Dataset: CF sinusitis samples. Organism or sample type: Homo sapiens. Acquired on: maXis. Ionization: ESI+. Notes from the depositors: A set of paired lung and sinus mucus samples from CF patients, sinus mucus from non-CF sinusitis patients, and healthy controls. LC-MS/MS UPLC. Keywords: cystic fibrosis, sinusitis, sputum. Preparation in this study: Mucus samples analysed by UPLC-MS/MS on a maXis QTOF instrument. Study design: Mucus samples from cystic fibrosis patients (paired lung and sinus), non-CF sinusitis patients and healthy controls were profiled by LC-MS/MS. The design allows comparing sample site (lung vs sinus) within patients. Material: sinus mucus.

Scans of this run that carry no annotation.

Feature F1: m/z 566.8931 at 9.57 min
{"peak_list": [[226.9550,100],[158.9659,36],[280.9655,12],[207.0619,12],[542.6481,11],[200.9562,11],[294.9430,10],[104.1097,10],[206.1151,9],[207.0963,9],[294.9972,8],[161.1937,8],[177.1158,7],[282.3249,7],[424.7807,7],[230.9294,6],[564.6151,6],[407.1736,6],[502.4941,6],[285.2987,6],[537.3173,6],[540.8846,6],[362.9336,5],[565.2395,5],[519.0682,2]]}

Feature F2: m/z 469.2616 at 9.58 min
{"peak_list": [[265.9726,100],[200.9539,95],[129.9920,63],[158.9603,51],[226.9556,51],[301.8871,49],[330.2418,48],[469.2631,44],[295.1169,42],[181.0842,41],[219.1436,41],[188.1033,40],[467.5559,40],[197.9740,36],[222.8953,36],[245.9957,34],[291.9968,34],[385.1827,31],[390.8435,31],[466.5349,30],[467.3606,29],[386.0933,26],[431.8609,22],[300.8885,22],[385.3585,13],[432.0098,10]]}

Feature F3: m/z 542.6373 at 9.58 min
{"peak_list": [[200.9532,100],[336.9282,54],[502.5048,34],[542.6371,32],[226.9538,30],[242.9462,21],[498.5937,21],[123.0441,20],[270.9780,20],[477.2477,20],[182.0845,20],[339.1400,18],[461.4122,18],[201.9533,17],[404.9238,17],[268.9376,17],[470.3470,17],[509.3609,17],[175.0322,16],[430.9226,16],[244.9231,15],[503.4850,14],[376.4021,12],[527.4584,12],[476.8782,10],[511.3347,9],[373.3579,9],[510.6508,9]]}

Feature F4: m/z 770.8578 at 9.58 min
{"peak_list": [[362.9341,100],[226.9525,99],[430.9218,69],[184.0767,44],[164.9422,36],[736.4569,35],[158.9683,34],[197.9852,34],[629.6611,30],[295.9380,29],[371.2651,29],[626.5239,29],[730.4742,28],[612.7667,28],[693.3912,28],[294.9420,27],[501.3081,27],[413.2898,27],[463.2308,27],[600.7075,27],[589.4009,26],[729.4792,26],[292.2349,26],[592.8021,26],[434.0183,24],[568.6798,24],[267.2106,24],[164.0132,23]]}

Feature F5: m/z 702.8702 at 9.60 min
{"peak_list": [[184.0759,100],[226.9539,52],[362.9319,24],[158.9666,18],[227.9570,17],[185.0795,13],[294.9431,10],[226.2205,8],[363.9466,8],[171.1154,8],[577.7520,7],[641.8094,7],[413.2601,7],[528.8900,7],[430.9111,7],[339.2882,7],[186.0811,7],[200.9550,7],[228.9647,7],[243.1231,7],[264.2648,7],[343.1393,7],[575.8019,6],[429.2592,6],[201.9561,6],[459.2174,6],[493.3372,6],[502.8868,6]]}

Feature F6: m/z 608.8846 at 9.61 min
{"peak_list": [[336.9334,100],[200.9554,68],[158.9628,63],[226.9534,56],[404.9164,52],[410.1950,33],[406.9628,32],[586.9958,31],[265.9633,29],[221.0894,28],[268.9510,28],[249.1647,27],[218.1019,26],[459.0511,26],[177.1158,26],[375.1559,26],[606.5358,25],[462.8582,24],[538.2911,24],[251.1257,23],[364.9306,23],[255.2297,21],[272.9933,21],[357.0393,21],[311.1586,21],[415.1394,21],[270.9780,20],[499.9011,20]]}

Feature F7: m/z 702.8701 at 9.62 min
{"peak_list": [[184.0751,100],[226.9546,54],[362.9320,23],[294.9353,15],[185.0793,12],[158.9684,11],[106.9535,8],[339.2976,7],[227.9570,7],[222.1857,6],[283.0811,6],[670.8594,6],[200.9562,5],[270.9813,5],[338.2902,5],[348.1194,5],[639.5124,5],[186.0889,5],[430.9515,5],[104.1036,5],[198.0820,5],[296.1674,5],[484.8033,5],[574.4799,5],[700.9792,5],[364.2770,4],[561.5381,4],[660.3697,4]]}

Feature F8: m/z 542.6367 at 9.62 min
{"peak_list": [[200.9537,100],[336.9313,56],[542.6319,40],[502.5016,38],[226.9568,19],[270.9859,19],[140.1440,19],[390.8655,19],[206.0779,18],[475.3149,18],[540.3455,17],[476.2657,16],[294.8776,16],[500.2660,15],[529.4897,15],[539.8067,15],[384.8274,15],[503.5014,15],[270.2839,15],[523.8173,15],[268.9428,14],[305.1706,14],[404.9173,14],[499.2827,13],[444.8736,13],[158.9603,13],[351.2305,12],[389.2438,12]]}

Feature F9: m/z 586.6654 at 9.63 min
{"peak_list": [[564.2841,100],[498.5981,84],[549.8778,83],[584.5214,80],[402.9319,71],[520.5247,70],[586.6588,65],[315.0534,63],[584.8583,63],[243.9535,60],[422.1514,60],[583.4586,60],[226.9475,57],[329.2407,56],[383.0998,53],[510.1518,53],[158.9645,51],[390.8632,51],[107.9644,49],[523.4119,49],[583.3047,49],[380.9254,48],[554.8030,45],[461.8184,44],[291.1574,42],[256.9718,41],[294.9391,41],[472.1831,37]]}

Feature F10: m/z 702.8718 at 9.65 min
{"peak_list": [[184.0746,100],[226.9550,77],[362.9291,22],[227.9577,14],[603.2711,13],[294.9460,12],[185.0837,11],[631.9003,10],[158.9703,10],[430.9192,10],[477.3043,9],[432.9162,9],[363.9266,9],[699.5151,9],[520.3976,9],[295.9414,9],[307.1729,9],[670.8840,9],[228.9677,8],[582.2670,8],[472.8104,8],[255.9360,8],[397.1601,8],[126.0045,8],[660.5794,8],[659.2910,8],[339.2879,7],[408.0816,7]]}

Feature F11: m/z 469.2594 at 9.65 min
{"peak_list": [[200.9582,100],[466.5406,76],[265.9683,64],[262.9271,61],[467.5431,53],[144.0775,37],[425.2238,36],[221.1427,35],[467.3305,32],[277.1688,31],[467.2585,31],[189.0517,31],[158.9653,30],[128.9525,29],[270.9780,28],[230.9324,27],[428.8347,25],[197.9712,25],[221.9811,25],[206.1979,24],[408.2425,24],[129.9862,24],[427.2823,24],[162.9394,22],[268.9376,22],[335.2698,22],[467.3004,21],[240.9186,20]]}

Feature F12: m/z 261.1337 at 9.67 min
{"peak_list": [[191.1437,100],[204.0829,81],[246.1736,80],[205.1266,68],[231.1532,68],[177.1317,52],[261.1332,51]]}

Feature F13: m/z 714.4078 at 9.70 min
{"peak_list": [[226.9550,100],[443.9271,51],[534.8677,40],[242.9276,33],[602.8438,32],[711.4000,31],[577.5298,30],[200.9618,29],[448.8450,28],[184.0786,27],[353.2662,27],[376.8894,27],[345.9949,27],[447.3831,27],[558.7758,27],[714.3974,27],[232.1346,26],[437.1917,26],[383.2010,25],[712.4358,25],[271.1124,25],[506.9697,25],[584.8150,25],[141.9546,24],[648.3731,24],[375.9384,24],[443.8919,24],[518.4971,24]]}

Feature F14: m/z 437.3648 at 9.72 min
{"peak_list": [[169.0520,100],[371.1678,100],[324.8678,88],[256.9016,79],[90.9772,76],[377.2249,73],[165.0010,70],[354.9290,68],[302.1741,65],[234.0732,64],[325.8801,56],[174.9558,53],[434.2754,44],[407.2217,36],[381.2168,15]]}

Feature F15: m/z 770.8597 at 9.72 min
{"peak_list": [[226.9525,100],[362.9317,72],[430.9201,55],[184.0755,36],[294.9384,31],[164.0089,29],[413.2712,26],[498.9107,21],[768.5828,20],[158.9603,19],[441.3002,18],[431.9131,18],[158.9778,17],[308.8914,17],[736.0465,17],[228.9507,15],[626.7380,15],[311.1516,15],[737.4023,14],[228.9738,14],[438.3868,14],[427.9243,14],[296.9385,13],[633.5323,13],[262.9271,13],[670.4008,13],[588.7874,13],[627.5237,13]]}

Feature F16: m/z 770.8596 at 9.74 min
{"peak_list": [[226.9536,100],[430.9182,35],[362.9324,28],[184.0734,21],[294.9476,18],[363.9367,12],[622.7486,11],[559.2652,11],[628.5355,11],[185.0776,11],[666.5005,10],[352.2234,10],[423.9443,10],[290.1633,9],[218.9109,9],[158.9632,9],[499.9233,9],[619.7822,9],[644.8431,9],[228.9609,9],[634.5345,9],[498.8959,9],[433.0238,9],[413.2784,8],[443.3051,8],[459.2558,8],[602.3036,8],[164.0106,8]]}

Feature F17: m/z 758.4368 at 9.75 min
{"peak_list": [[226.9577,100],[184.0718,45],[353.8912,44],[577.2211,41],[574.7756,40],[612.5499,39],[660.7687,39],[758.4468,38],[420.9011,36],[486.8895,35],[675.7757,34],[489.8718,32],[681.7800,32],[692.4272,32],[362.9296,31],[418.9395,31],[553.2103,31],[430.8978,30],[556.8422,30],[575.8783,30],[604.8362,30],[690.9565,30],[352.9056,30],[755.5687,30],[420.9828,29],[584.9016,29],[404.9478,28],[602.8116,28]]}

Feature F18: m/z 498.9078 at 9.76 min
{"peak_list": [[158.9657,100],[226.9544,63],[496.5555,22],[384.8625,12],[322.8684,11],[441.2542,10],[268.3113,10],[133.0893,10],[368.9143,10],[160.9700,9],[455.2130,9],[497.2881,9],[240.2765,9],[179.1025,9],[241.0607,9],[300.8842,9],[301.2097,9],[482.8115,9],[371.1654,9],[167.1091,8],[176.9754,8],[159.9668,8],[344.8520,8],[362.8653,7],[479.5374,7],[200.9562,7],[371.2076,7],[332.8835,6]]}

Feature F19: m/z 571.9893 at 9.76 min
{"peak_list": [[437.3616,100],[265.1002,53],[296.9899,50],[534.8751,50],[569.1640,47],[227.9720,46],[291.2356,46],[535.3032,46],[380.8632,43],[438.8286,43],[528.3180,43],[569.3157,43],[464.8042,42],[529.4760,42],[232.1286,41],[298.9963,41],[336.9445,41],[571.9830,40],[369.8744,40],[385.2452,40],[265.9531,39],[434.1842,38],[298.1435,36],[392.9592,36],[540.3617,36],[158.9603,36],[502.4852,36],[232.9206,35]]}

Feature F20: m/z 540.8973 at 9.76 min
{"peak_list": [[200.9523,100],[226.9502,54],[537.6472,29],[482.5292,23],[539.3444,23],[300.8851,23],[513.6144,22],[538.3168,22],[322.8478,20],[158.9655,20],[181.0896,19],[538.3481,19],[390.8199,18],[237.1096,18],[539.3768,18],[502.5031,17],[492.5772,17],[135.0029,16],[502.5343,16],[455.7950,16],[536.0632,16],[503.5118,15],[211.0935,15],[532.8013,15],[135.0203,13],[278.9941,13],[348.2047,13],[336.9263,13]]}

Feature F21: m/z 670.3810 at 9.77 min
{"peak_list": [[226.9506,100],[200.9522,83],[521.8105,72],[327.0776,69],[430.9267,67],[466.8831,65],[264.2681,64],[584.3338,64],[575.7938,61],[294.9425,58],[465.2200,57],[464.8857,56],[158.9630,55],[193.0845,55],[398.9270,55],[398.1920,52],[541.7922,52],[469.9197,51],[400.1920,50],[466.2083,50],[668.6705,50],[396.9124,49],[603.4225,49],[362.9639,48],[379.9317,47],[614.7980,46],[667.4186,45],[498.9182,44]]}

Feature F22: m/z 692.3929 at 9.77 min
{"peak_list": [[226.9548,100],[692.3896,76],[420.8881,34],[489.9173,33],[595.8153,29],[337.2259,29],[613.7819,28],[466.5408,27],[598.7921,27],[381.2945,26],[626.8527,25],[218.9404,25],[247.8345,24],[278.9376,23],[90.9753,23],[133.9863,23],[352.8999,23],[158.9603,23],[283.0576,22],[430.9077,22],[552.9248,22],[200.9449,22],[505.9038,21],[277.1754,21],[294.9514,21],[322.2509,21],[362.9333,20],[544.8678,20]]}

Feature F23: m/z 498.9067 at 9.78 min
{"peak_list": [[158.9663,100],[226.9557,65],[298.9240,14],[188.1006,13],[90.9784,12],[227.9600,12],[355.2065,12],[361.2862,12],[300.9196,11],[372.1591,11],[159.9660,11],[496.5776,11],[497.3944,11],[496.2324,10],[254.2831,10],[320.8591,10],[323.9250,10],[175.9998,10],[369.1361,10],[497.2570,10],[294.9391,10],[272.3032,8],[338.3781,8],[496.5429,8],[478.5312,8],[322.8728,8],[420.8195,8],[190.7713,7]]}

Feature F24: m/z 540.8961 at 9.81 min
{"peak_list": [[200.9534,100],[158.9690,46],[538.3093,29],[268.9539,27],[282.3215,25],[202.9954,24],[537.6633,23],[539.3127,23],[537.6173,22],[538.6236,22],[336.9409,21],[373.1388,21],[513.6279,21],[125.0991,20],[270.9762,20],[312.8812,20],[502.4904,20],[300.8920,19],[407.8445,19],[129.9852,18],[330.8967,18],[405.2001,18],[539.1272,16],[358.1382,15],[135.0087,15],[386.8484,15],[466.5435,14],[482.5273,14]]}

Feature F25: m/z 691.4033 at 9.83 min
{"peak_list": [[691.4039,100],[226.9530,12],[336.9347,5],[470.8650,5],[308.9019,5],[410.8806,4],[185.0776,4],[492.8731,4],[352.9021,4],[689.4767,4],[522.7929,4],[466.5564,4],[213.0759,4],[420.8573,4],[466.8660,4],[505.8635,3],[177.1237,3],[138.0597,3],[688.4268,3],[689.5248,3],[373.8696,3],[459.3454,3],[216.9279,3],[465.8946,3],[629.5363,3],[471.9929,3],[502.8957,3],[510.5879,3]]}

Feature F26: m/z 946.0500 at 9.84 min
{"peak_list": [[466.5395,100],[467.5432,47],[226.9539,18],[676.4254,12],[770.8752,10],[672.2261,10],[216.9279,10],[427.1301,10],[469.9382,9],[744.4827,9],[175.0427,9],[227.0055,9],[265.9693,9],[567.8781,8],[796.5531,8],[398.9747,8],[751.4932,8],[336.9334,8],[543.9530,8],[685.4328,8],[864.6674,8],[294.1296,8],[339.0777,7],[419.2124,7],[671.8444,7],[213.1137,7],[362.1908,7],[677.4012,7]]}

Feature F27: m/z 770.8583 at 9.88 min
{"peak_list": [[226.9555,100],[430.9154,42],[362.9293,33],[184.0752,29],[729.4741,19],[158.9628,18],[294.9435,17],[731.5065,14],[432.9410,12],[597.7601,11],[736.9424,10],[270.9835,10],[434.8646,10],[295.9380,10],[633.5323,10],[573.7789,9],[227.9527,9],[414.2681,9],[217.9374,9],[164.0081,9],[431.9312,8],[614.7438,8],[514.8464,8],[415.1800,8],[604.5426,8],[120.9690,8],[488.3372,7],[544.7981,7]]}

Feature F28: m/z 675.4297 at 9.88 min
{"peak_list": [[675.4201,100],[200.9528,96],[336.9284,63],[265.9673,58],[226.9563,42],[469.9327,32],[268.9409,31],[184.0759,27],[604.8460,27],[362.9108,23],[360.8929,22],[423.2480,21],[264.9317,20],[467.5499,20],[557.8447,20],[403.0237,19],[316.1389,18],[645.5104,18],[135.0018,17],[404.9318,17],[198.2261,17],[200.9900,17],[463.3165,17],[158.9658,16],[201.0549,16],[268.9637,16],[270.9831,16],[129.9897,15]]}

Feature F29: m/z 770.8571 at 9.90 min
{"peak_list": [[226.9523,100],[430.9171,80],[362.9296,59],[184.0765,36],[294.9442,35],[736.4461,30],[498.8970,26],[158.9617,25],[164.0045,24],[522.6109,24],[413.2682,20],[431.9229,18],[145.9974,18],[270.9944,17],[466.5521,17],[729.4901,17],[731.5071,17],[242.9214,17],[616.7834,15],[120.9690,15],[363.9324,15],[150.9760,14],[370.0352,14],[466.5220,14],[175.1349,13],[570.8175,13],[616.8279,13],[629.5262,13]]}

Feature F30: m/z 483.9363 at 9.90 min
{"peak_list": [[483.9312,100],[481.5287,61],[300.8816,36],[266.0147,36],[322.0116,35],[329.2480,27],[172.1202,26],[481.2953,25],[123.0419,24],[374.9478,24],[232.9297,23],[481.6534,23],[167.0139,23],[413.2722,23],[218.9286,21],[348.1936,21],[207.9650,21],[249.9539,21],[390.8533,21],[276.0500,20],[482.2641,18],[197.9740,17],[414.2681,16],[328.2701,13],[481.2429,8]]}
